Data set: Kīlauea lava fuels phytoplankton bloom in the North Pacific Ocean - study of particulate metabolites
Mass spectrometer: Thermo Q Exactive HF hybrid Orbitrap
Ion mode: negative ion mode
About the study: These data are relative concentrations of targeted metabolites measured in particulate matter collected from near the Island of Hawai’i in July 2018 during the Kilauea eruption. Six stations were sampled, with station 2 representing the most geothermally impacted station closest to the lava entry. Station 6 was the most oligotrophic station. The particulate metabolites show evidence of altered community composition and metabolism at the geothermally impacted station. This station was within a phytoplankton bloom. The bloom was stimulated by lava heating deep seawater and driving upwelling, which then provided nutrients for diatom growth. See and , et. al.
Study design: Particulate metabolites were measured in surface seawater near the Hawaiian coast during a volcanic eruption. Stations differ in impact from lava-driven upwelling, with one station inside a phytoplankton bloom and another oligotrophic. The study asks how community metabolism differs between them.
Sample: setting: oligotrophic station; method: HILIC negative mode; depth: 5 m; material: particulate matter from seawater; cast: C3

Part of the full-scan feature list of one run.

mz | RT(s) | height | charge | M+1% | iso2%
60.983 | 34 | 5.7e5 | - | - | -
60.869 | 40 | 3.7e5 | - | - | -
61.115 | 41 | 4.0e5 | - | - | -
114.935 | 42 | 7.7e5 | - | - | -
61.002 | 42 | 4.5e5 | - | - | -
60.870 | 42 | 3.7e5 | - | - | -
60.983 | 43 | 6.0e5 | - | - | -
106.040 | 44 | 6.2e5 | - | - | -
76.969 | 46 | 2.0e6 | - | - | -
60.983 | 46 | 5.3e5 | - | - | -
106.040 | 51 | 5.7e5 | - | - | -
61.115 | 56 | 4.2e5 | - | - | -
60.870 | 56 | 3.9e5 | - | - | -
60.983 | 58 | 6.0e5 | - | - | -
106.040 | 62 | 9.0e5 | - | - | -
60.983 | 68 | 6.2e5 | - | - | -
214.080 | 68 | 4.0e5 | - | - | -
96.976 | 69 | 3.7e5 | - | - | -
61.987 | 72 | 3.7e6 | - | - | -
117.928 | 72 | 3.7e5 | - | - | -
106.040 | 75 | 5.6e6 | - | - | -
107.035 | 75 | 1.1e6 | - | - | -
109.040 | 75 | 8.0e5 | - | - | -
83.024 | 75 | 6.2e5 | - | - | -
61.115 | 75 | 4.5e5 | - | - | -
106.040 | 81 | 8.3e5 | - | - | -
61.002 | 81 | 4.1e5 | - | - | -
60.983 | 82 | 5.2e5 | - | - | -
61.987 | 83 | 3.9e6 | - | - | -
61.115 | 83 | 4.0e5 | - | - | -
255.233 | 85 | 1.4e6 | - | - | -
213.074 | 87 | 3.9e5 | - | - | -
265.148 | 89 | 4.2e5 | - | - | -
106.040 | 90 | 2.0e6 | - | - | -
107.035 | 90 | 7.0e5 | - | - | -
60.983 | 90 | 6.2e5 | - | - | -
83.024 | 90 | 5.8e5 | - | - | -
144.964 | 93 | 1.7e6 | - | - | -
293.176 | 95 | 9.3e5 | 1 | 16 | -
171.138 | 101 | 8.0e5 | 1 | 10 | -
186.154 | 101 | 5.4e5 | - | - | -
61.987 | 103 | 4.1e6 | - | - | -
157.123 | 104 | 1.9e6 | 1 | 9 | -
172.138 | 104 | 1.3e6 | 1 | 13 | -
60.983 | 107 | 6.1e5 | - | - | -
177.092 | 107 | 5.3e5 | - | - | -
96.976 | 107 | 4.1e5 | - | - | -
143.107 | 110 | 1.0e6 | - | - | -
61.987 | 112 | 3.8e6 | - | - | -
106.040 | 115 | 1.3e6 | - | - | -
83.024 | 115 | 4.9e5 | - | - | -
129.091 | 118 | 5.6e5 | - | - | -
61.115 | 118 | 4.3e5 | - | - | -
242.176 | 119 | 8.2e5 | 1 | 13 | -
60.983 | 119 | 5.8e5 | - | - | -
207.012 | 120 | 1.3e6 | - | - | -
171.102 | 120 | 4.1e5 | - | - | -
383.096 | 126 | 1.1e6 | 1 | 14 | -
61.987 | 127 | 3.4e6 | - | - | -
114.935 | 129 | 9.2e5 | - | - | -
199.007 | 129 | 7.8e5 | - | - | -
180.033 | 131 | 6.5e5 | - | - | -
60.983 | 132 | 6.0e5 | - | - | -
61.987 | 133 | 3.8e6 | - | - | -
115.075 | 133 | 1.9e6 | - | - | -
61.001 | 133 | 4.5e5 | - | - | -
91.021 | 135 | 9.9e6 | 1 | 2 | 5
74.990 | 135 | 1.5e6 | - | - | -
92.021 | 135 | 4.7e5 | - | - | -
131.070 | 137 | 5.7e5 | - | - | -
135.044 | 137 | 4.7e5 | - | - | -
237.125 | 138 | 2.1e6 | 1 | 11 | -
169.008 | 138 | 5.5e5 | - | - | -
101.060 | 139 | 1.0e6 | - | - | -
74.993 | 141 | 4.8e5 | - | - | -
170.996 | 142 | 6.0e5 | - | - | -
61.114 | 142 | 4.4e5 | - | - | -
209.045 | 142 | 3.8e5 | - | - | -
116.927 | 143 | 2.3e6 | - | - | -
87.044 | 144 | 4.0e5 | - | - | -
61.987 | 145 | 4.0e6 | - | - | -
60.983 | 147 | 4.4e5 | - | - | -
61.987 | 151 | 3.4e6 | - | - | -
60.983 | 156 | 5.5e5 | - | - | -
60.008 | 159 | 1.7e6 | - | - | -
61.115 | 162 | 3.9e5 | - | - | -
60.870 | 162 | 3.8e5 | - | - | -
60.983 | 166 | 5.4e5 | - | - | -
61.114 | 168 | 4.0e5 | - | - | -
61.001 | 169 | 7.1e5 | - | - | -
106.040 | 169 | 5.6e5 | - | - | -
61.987 | 173 | 3.3e6 | - | - | -
60.870 | 174 | 3.8e5 | - | - | -
61.987 | 178 | 3.0e6 | - | - | -
124.990 | 178 | 3.0e6 | - | - | -
60.983 | 178 | 5.6e5 | - | - | -
61.115 | 178 | 3.9e5 | - | - | -
96.959 | 178 | 2.2e6 | - | - | -
61.987 | 181 | 3.1e6 | - | - | -
106.040 | 181 | 1.0e6 | - | - | -
83.024 | 181 | 4.5e5 | - | - | -
61.987 | 187 | 3.3e6 | - | - | -
337.907 | 187 | 3.2e6 | 1 | 4 | 48
114.935 | 187 | 1.6e6 | - | - | -
116.933 | 187 | 7.8e5 | - | - | -
121.028 | 187 | 3.8e5 | - | - | -
123.901 | 188 | 3.8e5 | - | - | -
60.983 | 194 | 5.7e5 | - | - | -
61.987 | 200 | 3.1e6 | - | - | -
106.040 | 202 | 1.0e6 | - | - | -
107.035 | 202 | 3.8e5 | - | - | -
60.983 | 204 | 6.3e5 | - | - | -
61.987 | 206 | 3.4e6 | - | - | -
106.040 | 210 | 1.0e6 | - | - | -
60.983 | 210 | 5.5e5 | - | - | -
60.983 | 218 | 6.3e5 | - | - | -
169.069 | 221 | 5.1e5 | - | - | -
137.035 | 225 | 4.7e5 | - | - | -
96.976 | 226 | 4.3e5 | - | - | -
61.115 | 227 | 3.8e5 | - | - | -
61.987 | 231 | 3.3e6 | - | - | -
116.927 | 231 | 1.8e6 | - | - | -
106.040 | 233 | 6.0e5 | - | - | -
60.983 | 233 | 5.8e5 | - | - | -
61.987 | 236 | 3.2e6 | - | - | -
61.987 | 240 | 3.5e6 | - | - | -
61.114 | 240 | 4.1e5 | - | - | -
60.983 | 241 | 5.6e5 | - | - | -
60.870 | 241 | 4.1e5 | - | - | -
61.001 | 242 | 4.8e5 | - | - | -
110.975 | 243 | 1.1e6 | - | - | -
106.040 | 244 | 5.7e5 | - | - | -
83.024 | 244 | 4.0e5 | - | - | -
61.115 | 245 | 4.1e5 | - | - | -
116.927 | 246 | 1.9e6 | - | - | -
61.987 | 252 | 3.4e6 | - | - | -
82.953 | 252 | 7.2e5 | - | - | -
61.114 | 258 | 4.0e5 | - | - | -
60.983 | 258 | 5.7e5 | - | - | -
116.927 | 260 | 1.7e6 | - | - | -
61.115 | 263 | 4.2e5 | - | - | -
261.097 | 267 | 4.0e5 | - | - | -
337.907 | 268 | 3.2e6 | 1 | 4 | 46
116.933 | 269 | 7.8e5 | - | - | -
106.040 | 269 | 6.3e5 | - | - | -
114.935 | 270 | 1.9e6 | - | - | -
60.983 | 273 | 6.3e5 | - | - | -
61.115 | 273 | 4.5e5 | - | - | -
139.031 | 274 | 5.2e5 | - | - | -
80.964 | 275 | 1.3e6 | - | - | -
214.080 | 275 | 3.8e5 | - | - | -
210.059 | 276 | 7.1e5 | - | - | -
157.015 | 276 | 6.2e5 | - | - | -
61.114 | 279 | 3.9e5 | - | - | -
106.040 | 280 | 9.6e5 | - | - | -
61.000 | 282 | 6.2e5 | - | - | -
134.046 | 286 | 8.0e5 | - | - | -
93.000 | 286 | 7.7e5 | - | - | -
61.115 | 286 | 4.0e5 | - | - | -
87.044 | 286 | 3.7e5 | - | - | -
61.987 | 288 | 3.4e6 | - | - | -
154.947 | 291 | 1.2e6 | - | - | -
106.040 | 291 | 8.3e5 | - | - | -
83.024 | 291 | 4.6e5 | - | - | -
116.928 | 292 | 1.8e6 | - | - | -
60.870 | 295 | 3.8e5 | - | - | -
172.957 | 296 | 1.8e6 | - | - | -
60.983 | 297 | 5.7e5 | - | - | -
126.904 | 302 | 2.0e7 | - | - | -
316.739 | 302 | 1.3e6 | - | - | -
60.983 | 302 | 5.0e5 | - | - | -
106.040 | 303 | 1.0e6 | - | - | -
318.738 | 303 | 6.3e5 | - | - | -
215.838 | 303 | 4.6e5 | - | - | -
61.000 | 306 | 6.6e5 | - | - | -
60.983 | 307 | 4.2e5 | - | - | -
61.115 | 308 | 4.2e5 | - | - | -
60.870 | 308 | 3.9e5 | - | - | -
146.965 | 311 | 4.4e5 | - | - | -
71.013 | 312 | 7.0e5 | - | - | -
61.987 | 313 | 1.9e7 | - | - | -
283.265 | 313 | 1.2e6 | - | - | -
209.949 | 313 | 5.5e5 | - | - | -
235.954 | 313 | 3.9e5 | - | - | -
60.983 | 317 | 6.3e5 | - | - | -
106.040 | 320 | 1.2e6 | - | - | -
194.905 | 326 | 1.3e6 | - | - | -
116.927 | 327 | 1.7e6 | - | - | -
106.040 | 327 | 1.1e6 | - | - | -
83.024 | 327 | 4.5e5 | - | - | -
96.976 | 328 | 4.6e5 | - | - | -
116.927 | 331 | 1.7e6 | - | - | -
179.087 | 334 | 2.7e6 | - | - | -
180.094 | 335 | 4.0e5 | - | - | -
61.987 | 337 | 3.5e6 | - | - | -
61.115 | 337 | 4.0e5 | - | - | -
106.040 | 341 | 9.8e5 | - | - | -
61.987 | 343 | 3.6e6 | - | - | -
106.040 | 348 | 4.5e5 | - | - | -
60.983 | 352 | 5.4e5 | - | - | -
116.927 | 353 | 1.5e6 | - | - | -
96.976 | 353 | 4.1e5 | - | - | -
106.040 | 359 | 7.2e5 | - | - | -
60.983 | 364 | 6.3e5 | - | - | -
61.987 | 372 | 3.2e6 | - | - | -
106.040 | 372 | 5.7e5 | - | - | -
96.976 | 372 | 4.5e5 | - | - | -
106.040 | 380 | 9.9e5 | - | - | -
89.023 | 380 | 7.9e5 | - | - | -
83.024 | 380 | 4.6e5 | - | - | -
96.959 | 381 | 3.7e5 | - | - | -
89.023 | 383 | 7.4e5 | - | - | -
94.979 | 388 | 1.5e7 | - | - | -
61.115 | 388 | 3.8e5 | - | - | -
61.987 | 391 | 3.5e6 | - | - | -
154.947 | 398 | 1.7e6 | - | - | -
140.985 | 399 | 3.9e5 | - | - | -
74.993 | 402 | 5.3e5 | - | - | -
96.976 | 402 | 4.7e5 | - | - | -
61.115 | 402 | 4.1e5 | - | - | -
61.987 | 403 | 3.5e6 | - | - | -
116.927 | 405 | 1.4e6 | - | - | -
61.114 | 408 | 3.7e5 | - | - | -
74.993 | 409 | 5.9e5 | - | - | -
60.983 | 412 | 5.4e5 | - | - | -
61.987 | 416 | 3.4e6 | - | - | -
106.040 | 416 | 9.2e5 | - | - | -
96.976 | 421 | 4.1e5 | - | - | -
106.040 | 422 | 1.5e6 | - | - | -
232.925 | 425 | 4.4e5 | - | - | -
154.947 | 426 | 2.0e6 | - | - | -
61.115 | 426 | 4.1e5 | - | - | -
60.870 | 426 | 3.8e5 | - | - | -
116.927 | 429 | 1.5e6 | - | - | -
61.987 | 430 | 3.4e6 | - | - | -
172.957 | 430 | 3.1e6 | - | - | -
208.934 | 430 | 4.3e5 | - | - | -
154.947 | 431 | 2.0e6 | - | - | -
74.993 | 433 | 8.1e5 | - | - | -
106.040 | 437 | 1.2e6 | - | - | -
83.024 | 437 | 5.6e5 | - | - | -
60.983 | 439 | 5.9e5 | - | - | -
60.869 | 441 | 4.2e5 | - | - | -
124.990 | 443 | 6.9e6 | - | - | -
60.008 | 443 | 1.6e6 | - | - | -
61.996 | 443 | 6.6e5 | - | - | -
126.997 | 444 | 4.4e6 | - | - | -
79.956 | 444 | 4.6e5 | - | - | -
61.001 | 446 | 7.5e5 | - | - | -
96.976 | 447 | 4.8e5 | - | - | -
128.034 | 448 | 2.6e6 | 1 | 7 | -
62.996 | 448 | 4.6e6 | - | - | -
61.987 | 448 | 3.4e6 | - | - | -
60.008 | 448 | 1.8e6 | - | - | -
61.115 | 452 | 5.0e5 | - | - | -
60.870 | 452 | 4.7e5 | - | - | -
162.041 | 453 | 4.1e5 | - | - | -
60.992 | 455 | 4.2e8 | 1 | 1 | -
80.964 | 455 | 7.9e5 | - | - | -
96.959 | 456 | 5.1e5 | - | - | -
61.987 | 458 | 7.2e6 | - | - | -
249.970 | 458 | 3.8e5 | - | - | -
93.033 | 458 | 3.8e5 | - | - | -
139.016 | 460 | 7.9e5 | - | - | -
95.979 | 465 | 8.2e5 | - | - | -
170.996 | 466 | 8.6e5 | - | - | -
60.983 | 466 | 7.8e5 | - | - | -
60.870 | 466 | 4.3e5 | - | - | -
96.976 | 467 | 5.1e5 | - | - | -
76.969 | 469 | 2.9e6 | - | - | -
61.987 | 470 | 3.6e6 | - | - | -
74.993 | 472 | 1.3e6 | - | - | -
61.987 | 474 | 3.2e6 | - | - | -
60.983 | 474 | 7.0e5 | - | - | -
106.040 | 475 | 7.4e5 | - | - | -
61.001 | 476 | 6.5e5 | - | - | -
60.870 | 478 | 4.4e5 | - | - | -
208.934 | 479 | 4.6e5 | - | - | -
123.901 | 481 | 3.9e5 | - | - | -
61.987 | 486 | 6.8e6 | - | - | -
180.052 | 489 | 4.4e5 | - | - | -
248.973 | 496 | 7.2e7 | 1 | 2 | -
166.054 | 496 | 5.5e6 | - | - | -
560.876 | 496 | 1.2e6 | - | - | -
96.959 | 496 | 5.1e5 | - | - | -
346.872 | 496 | 4.1e5 | - | - | -
180.826 | 499 | 1.1e6 | - | - | -
61.115 | 499 | 4.4e5 | - | - | -
60.870 | 499 | 4.4e5 | - | - | -
182.824 | 500 | 2.0e6 | - | - | -
60.983 | 500 | 5.2e5 | - | - | -
106.040 | 501 | 1.0e6 | - | - | -
184.822 | 501 | 1.0e6 | - | - | -
303.681 | 502 | 1.2e6 | - | - | -
162.840 | 503 | 5.8e5 | - | - | -
150.041 | 504 | 1.6e6 | 1 | 7 | -
390.822 | 504 | 7.7e5 | - | - | -
254.882 | 507 | 2.2e6 | - | - | -
252.884 | 507 | 2.0e6 | - | - | -
160.842 | 507 | 1.1e6 | - | - | -
180.841 | 508 | 1.7e6 | - | - | -
158.844 | 508 | 5.6e5 | - | - | -
332.860 | 508 | 3.9e5 | - | - | -
60.870 | 509 | 4.2e5 | - | - | -
263.740 | 512 | 2.0e6 | - | - | -
60.983 | 512 | 6.6e5 | - | - | -
330.862 | 512 | 4.7e5 | - | - | -
267.736 | 514 | 7.0e5 | - | - | -
178.843 | 516 | 1.7e6 | - | - | -
106.040 | 516 | 5.4e5 | - | - | -
260.741 | 519 | 5.5e6 | 1 | 15 | -
222.765 | 519 | 1.9e6 | - | - | -
262.739 | 520 | 1.6e7 | - | - | -
266.735 | 520 | 7.0e6 | - | - | -
80.916 | 525 | 1.4e8 | - | - | -
78.918 | 525 | 1.2e8 | - | - | -
142.916 | 525 | 5.4e6 | - | - | -
140.918 | 525 | 5.1e6 | - | - | -
220.767 | 525 | 8.1e5 | - | - | -
224.763 | 527 | 1.4e6 | - | - | -
106.040 | 527 | 5.0e5 | - | - | -
74.993 | 528 | 1.7e6 | - | - | -
60.983 | 529 | 4.9e5 | - | - | -
264.737 | 531 | 1.8e7 | 1 | 11 | -
268.732 | 532 | 6.9e5 | - | - | -
392.820 | 539 | 1.2e6 | - | - | -
167.851 | 539 | 5.8e5 | - | - | -
139.016 | 539 | 4.8e5 | - | - | -
394.818 | 539 | 4.2e5 | - | - | -
305.680 | 540 | 6.4e5 | - | - | -
60.983 | 542 | 5.9e5 | - | - | -
182.824 | 543 | 2.1e6 | - | - | -
180.826 | 543 | 1.1e6 | - | - | -
169.849 | 543 | 7.5e5 | - | - | -
184.822 | 544 | 1.2e6 | - | - | -
337.906 | 545 | 9.2e5 | - | - | -
90.970 | 546 | 7.8e5 | - | - | -
114.935 | 547 | 4.3e5 | - | - | -
76.990 | 550 | 3.7e5 | - | - | -
74.993 | 551 | 2.4e6 | - | - | -
123.901 | 551 | 5.9e5 | - | - | -
348.870 | 552 | 5.0e5 | - | - | -
346.872 | 553 | 6.5e5 | - | - | -
132.983 | 554 | 4.0e5 | - | - | -
60.983 | 556 | 5.3e5 | - | - | -
106.040 | 558 | 5.6e5 | - | - | -
197.808 | 559 | 1.7e7 | - | - | -
160.841 | 559 | 3.3e6 | - | - | -
206.789 | 559 | 1.8e6 | - | - | -
178.815 | 559 | 8.6e5 | - | - | -
176.817 | 559 | 5.3e5 | - | - | -
180.812 | 559 | 3.7e5 | - | - | -
132.867 | 561 | 1.6e6 | - | - | -
169.833 | 562 | 5.1e5 | - | - | -
129.892 | 565 | 1.2e6 | - | - | -
136.891 | 566 | 5.5e5 | - | - | -
167.836 | 566 | 5.2e5 | - | - | -
155.910 | 567 | 2.0e6 | - | - | -
134.894 | 567 | 1.9e6 | - | - | -
157.907 | 567 | 1.6e6 | - | - | -
174.839 | 567 | 9.6e5 | 1 | 13 | 55
172.841 | 567 | 6.0e5 | 1 | 16 | -
132.867 | 567 | 2.5e6 | - | - | -
215.033 | 573 | 5.7e5 | 1 | 10 | 37
159.905 | 573 | 3.8e5 | - | - | -
230.904 | 574 | 5.3e5 | - | - | -
133.886 | 575 | 1.1e6 | - | - | -
206.846 | 578 | 4.2e5 | - | - | -
228.806 | 578 | 7.2e5 | - | - | -
224.812 | 579 | 2.1e6 | - | - | -
222.815 | 579 | 1.1e6 | 1 | 26 | -
226.809 | 582 | 1.7e6 | 1 | 23 | -
155.910 | 582 | 1.5e6 | - | - | -
225.813 | 582 | 5.3e5 | - | - | -
132.867 | 583 | 2.1e6 | - | - | -
210.931 | 586 | 9.2e5 | - | - | -
92.959 | 586 | 8.0e5 | - | - | -
208.934 | 587 | 2.3e6 | - | - | -
133.886 | 587 | 1.9e6 | - | - | -
312.909 | 587 | 5.0e5 | 1 | 27 | 42
98.966 | 588 | 6.9e5 | - | - | -
106.040 | 588 | 6.4e5 | - | - | -
98.966 | 594 | 7.1e5 | - | - | -
106.040 | 595 | 5.4e5 | - | - | -
133.886 | 596 | 2.4e6 | - | - | -
364.890 | 601 | 3.9e5 | - | - | -
212.940 | 602 | 5.2e5 | - | - | -
172.957 | 602 | 4.3e5 | - | - | -
94.924 | 603 | 4.7e5 | - | - | -
214.937 | 603 | 4.1e5 | 1 | 10 | 30
288.909 | 604 | 7.2e5 | - | - | -
126.903 | 604 | 4.0e5 | - | - | -
98.966 | 607 | 7.9e5 | - | - | -
155.001 | 609 | 1.0e6 | 1 | 5 | 4
92.927 | 609 | 7.8e5 | - | - | -
132.867 | 610 | 4.2e6 | - | - | -
134.864 | 610 | 3.1e6 | - | - | -
232.925 | 610 | 2.5e6 | - | - | -
286.912 | 610 | 1.8e6 | - | - | -
166.833 | 610 | 1.5e6 | - | - | -
